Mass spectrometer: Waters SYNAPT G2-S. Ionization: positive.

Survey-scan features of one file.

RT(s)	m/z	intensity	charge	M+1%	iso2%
396	371.034	2.4e2	-	-	-
396	437.235	2.1e2	-	-	-
397	140.995	2.6e2	-	-	-
397	392.812	2.1e2	-	-	-
397	97.961	2.0e2	-	-	-
397	196.912	1.2e2	-	-	-
397	179.917	9.5e1	-	-	-
398	95.974	3.0e2	-	-	-
398	246.859	1.5e2	-	-	-
398	135.990	1.4e2	-	-	-
398	92.967	1.0e2	-	-	-
399	301.070	2.3e2	-	-	-
399	101.940	2.1e2	-	-	-
399	428.035	2.0e2	-	-	-
399	158.962	1.8e2	-	-	-
399	262.855	1.6e2	-	-	-
399	192.939	1.5e2	-	-	-
400	334.222	2.5e2	-	-	-
400	245.133	1.9e2	-	-	-
400	182.189	1.8e2	-	-	-
400	411.018	1.6e2	-	-	-
400	410.021	1.2e2	-	-	-
400	101.964	8.6e1	-	-	-
402	171.148	3.3e2	-	-	-
402	117.934	2.0e2	-	-	-
402	201.889	2.0e2	-	-	-
402	167.916	2.0e2	-	-	-
402	344.580	1.8e2	-	-	-
402	166.958	1.0e2	-	-	-
404	222.959	2.2e2	-	-	-
404	245.137	1.3e2	-	-	-
405	149.023	2.5e2	-	-	-
405	179.916	1.6e2	-	-	-
405	247.890	1.6e2	-	-	-
405	156.891	1.4e2	-	-	-
405	219.896	1.4e2	-	-	-
406	481.258	2.9e2	-	-	-
406	669.175	2.5e2	-	-	-
406	392.816	1.4e2	-	-	-
407	219.053	2.2e2	-	-	-
